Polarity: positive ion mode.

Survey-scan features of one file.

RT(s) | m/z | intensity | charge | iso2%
824 | 473.335 | 1.8e1 | - | -
824 | 153.968 | 1.6e1 | - | -
824 | 602.564 | 1.2e1 | - | -
824 | 607.708 | 5.1e0 | - | -
825 | 144.984 | 1.9e1 | - | -
825 | 111.973 | 9.1e0 | - | -
825 | 539.555 | 6.4e0 | - | -
825 | 101.009 | 1.0e1 | - | -
826 | 154.971 | 6.2e1 | 1 | -
826 | 103.957 | 5.1e0 | - | -
826 | 440.385 | 5.1e0 | - | -
827 | 608.583 | 1.2e1 | - | -
828 | 241.910 | 1.9e1 | - | -
828 | 165.988 | 2.5e1 | - | -
829 | 560.503 | 1.3e1 | - | -
829 | 139.034 | 1.0e1 | - | -
829 | 555.528 | 8.1e0 | - | -
829 | 551.514 | 7.1e0 | - | -
829 | 111.522 | 8.8e1 | - | -
829 | 114.018 | 1.6e1 | - | -
829 | 112.227 | 5.1e0 | - | -
829 | 119.010 | 4.7e0 | - | -
830 | 391.827 | 5.5e0 | - | -
830 | 124.953 | 7.1e0 | - | -
831 | 165.982 | 3.2e1 | - | -
831 | 101.511 | 1.1e1 | - | -
832 | 188.979 | 1.5e1 | - | -
832 | 572.533 | 8.1e0 | - | -
832 | 196.991 | 7.1e0 | - | -
832 | 479.471 | 8.1e0 | - | -
833 | 110.522 | 1.3e1 | - | -
833 | 114.013 | 2.1e1 | - | -
834 | 142.990 | 2.0e1 | - | -
834 | 751.471 | 1.2e1 | - | -
834 | 139.989 | 6.4e1 | - | -
834 | 284.915 | 4.0e1 | - | -
834 | 112.117 | 6.1e0 | - | -
835 | 538.551 | 1.5e1 | - | -
837 | 155.975 | 1.4e1 | - | -
837 | 620.605 | 1.4e1 | - | -
837 | 108.022 | 1.2e1 | - | -
837 | 140.999 | 6.3e1 | - | -
837 | 101.513 | 8.1e0 | - | -
838 | 112.519 | 5.3e1 | - | -
838 | 385.302 | 1.4e1 | - | -
838 | 577.451 | 6.1e0 | - | -
839 | 241.888 | 3.3e1 | - | -
839 | 158.960 | 2.8e1 | - | -
839 | 245.917 | 6.5e0 | - | -
840 | 186.981 | 8.9e1 | - | -
840 | 100.009 | 1.6e1 | - | -
840 | 623.405 | 7.1e0 | - | -
841 | 139.993 | 5.7e1 | - | -
841 | 562.530 | 1.6e1 | - | -
841 | 450.402 | 1.7e1 | - | -
841 | 125.981 | 1.6e1 | - | -
841 | 609.599 | 9.1e0 | - | -
842 | 605.552 | 1.0e1 | - | -
842 | 438.427 | 2.3e1 | - | -
842 | 616.579 | 1.0e1 | - | -
843 | 140.996 | 5.0e1 | - | -
843 | 165.986 | 2.3e1 | - | -
843 | 101.508 | 1.5e1 | - | -
843 | 108.019 | 1.1e1 | - | -
844 | 610.630 | 1.5e1 | - | -
844 | 115.967 | 1.3e1 | - | -
844 | 428.408 | 9.1e0 | - | -
844 | 112.519 | 4.5e1 | - | -
844 | 512.517 | 1.6e1 | - | -
844 | 688.671 | 8.1e0 | - | -
846 | 154.973 | 5.6e1 | - | -
846 | 102.035 | 1.1e1 | - | -
846 | 101.507 | 1.1e1 | - | -
846 | 101.009 | 1.0e1 | - | -
847 | 139.992 | 6.5e1 | - | -
847 | 243.887 | 2.8e1 | - | -
847 | 711.462 | 2.5e1 | - | -
848 | 113.018 | 5.6e1 | - | -
849 | 224.989 | 3.0e1 | - | -
849 | 522.477 | 1.8e1 | - | -
850 | 143.964 | 7.5e1 | - | -
850 | 531.385 | 5.9e1 | - | -
850 | 144.989 | 2.6e1 | - | -
850 | 563.532 | 1.1e1 | - | -
850 | 656.677 | 7.1e0 | - | -
850 | 101.072 | 4.5e1 | - | -
851 | 569.628 | 7.1e0 | - | -
851 | 751.516 | 1.8e1 | - | -
851 | 606.558 | 1.7e1 | - | -
852 | 187.982 | 1.3e1 | - | -
852 | 110.524 | 1.2e1 | - | -
854 | 141.965 | 7.3e1 | - | -
854 | 101.012 | 9.2e0 | - | -
854 | 139.989 | 5.8e1 | - | -
854 | 735.457 | 2.2e1 | - | -
855 | 112.522 | 5.3e1 | - | -
855 | 712.463 | 4.2e1 | - | -
855 | 578.559 | 2.9e1 | - | -
855 | 183.961 | 2.4e1 | - | -
855 | 619.401 | 1.8e1 | - | -
856 | 524.498 | 2.1e1 | - | -
856 | 453.421 | 8.1e0 | - | -
856 | 100.013 | 2.2e1 | - | -
856 | 113.963 | 1.6e1 | - | -
857 | 438.404 | 1.9e1 | - | -
857 | 548.497 | 1.9e1 | - | -
857 | 751.496 | 8.1e0 | - | -
858 | 282.911 | 2.1e1 | - | -
858 | 491.447 | 1.5e1 | - | -
858 | 165.999 | 1.5e1 | - | -
858 | 113.020 | 5.1e1 | - | -
858 | 243.886 | 3.3e1 | - | -
858 | 644.572 | 1.0e1 | - | -
859 | 143.960 | 6.5e1 | - | -
859 | 110.018 | 5.9e1 | - | -
859 | 452.426 | 2.5e1 | - | -
859 | 518.483 | 2.3e1 | - | -
860 | 534.499 | 2.4e1 | - | -
860 | 109.520 | 5.1e0 | - | -
861 | 570.469 | 8.1e0 | - | -
862 | 145.957 | 3.2e1 | - | -
862 | 149.959 | 1.1e1 | - | -
862 | 141.000 | 5.3e1 | - | -
862 | 552.531 | 2.9e1 | - | -
862 | 146.977 | 1.5e1 | - | -
863 | 141.961 | 7.0e1 | - | -
863 | 550.548 | 3.2e1 | - | -
863 | 153.972 | 1.6e1 | - | -
863 | 195.986 | 1.4e1 | - | -
864 | 145.951 | 2.5e1 | - | -
864 | 602.575 | 2.3e1 | - | -
864 | 642.615 | 1.8e1 | - | -
864 | 113.021 | 4.8e1 | - | -
864 | 154.974 | 3.8e1 | - | -
864 | 178.993 | 9.3e0 | - | -
865 | 544.474 | 1.7e1 | - | -
865 | 493.504 | 1.0e1 | - | -
865 | 608.582 | 2.5e1 | - | -
865 | 101.018 | 1.3e1 | - | -
866 | 111.522 | 8.4e1 | - | -
866 | 465.407 | 1.4e1 | - | -
867 | 243.883 | 2.9e1 | - | -
867 | 165.981 | 2.1e1 | - | -
867 | 592.584 | 3.9e1 | - | -
867 | 284.910 | 3.9e1 | - | -
868 | 143.967 | 6.6e1 | - | -
868 | 139.991 | 6.6e1 | - | -
868 | 110.022 | 6.0e1 | - | -
869 | 466.427 | 3.1e1 | - | -
869 | 113.966 | 1.4e1 | - | -
870 | 399.297 | 2.1e1 | - | -
870 | 575.531 | 1.0e1 | - | -
870 | 101.503 | 9.1e0 | - | -
870 | 519.500 | 1.7e1 | - | -
870 | 555.504 | 9.2e0 | - | -
871 | 143.963 | 6.6e1 | - | -
871 | 483.508 | 1.6e1 | - | -
871 | 670.655 | 1.2e1 | - | -
871 | 274.878 | 1.1e1 | - | -
871 | 606.600 | 2.9e1 | - | -
872 | 638.655 | 2.1e1 | - | -
872 | 619.428 | 1.3e1 | - | -
872 | 552.558 | 4.2e1 | - | -
873 | 158.964 | 3.0e1 | - | -
873 | 142.992 | 1.6e1 | - | -
873 | 113.017 | 4.7e1 | - | -
873 | 494.475 | 4.7e1 | - | -
873 | 566.555 | 4.5e1 | - | -
873 | 478.426 | 3.0e1 | - | -
873 | 225.006 | 2.5e1 | - | -
874 | 498.494 | 2.4e1 | - | -
874 | 554.530 | 1.8e1 | - | -
874 | 556.575 | 1.3e1 | - | -
874 | 188.976 | 1.1e1 | - | -
874 | 519.490 | 2.3e1 | - | -
875 | 502.427 | 1.7e1 | - | -
876 | 606.610 | 3.4e1 | - | -
876 | 548.511 | 3.8e1 | - | -
876 | 456.450 | 1.7e1 | - | -
876 | 479.482 | 1.2e1 | - | -
877 | 284.908 | 4.8e1 | - | -
877 | 154.988 | 2.7e1 | - | -
877 | 492.446 | 5.0e1 | - | -
877 | 524.519 | 4.8e1 | - | -
877 | 466.448 | 3.3e1 | - | -
878 | 141.957 | 4.2e1 | - | -
878 | 680.698 | 1.1e1 | - | -
879 | 141.966 | 9.1e1 | - | -
879 | 538.525 | 4.4e1 | - | -
879 | 576.565 | 3.9e1 | - | -
879 | 101.073 | 4.9e1 | - | -
879 | 165.998 | 1.4e1 | - | -
880 | 188.989 | 1.1e1 | - | -
880 | 634.638 | 4.5e1 | - | -
880 | 630.614 | 3.0e1 | - | -
880 | 137.974 | 9.8e0 | - | -
881 | 494.484 | 4.9e1 | - | -
881 | 648.631 | 3.3e1 | - | -
882 | 139.991 | 6.6e1 | - | -
882 | 494.465 | 5.6e1 | - | -
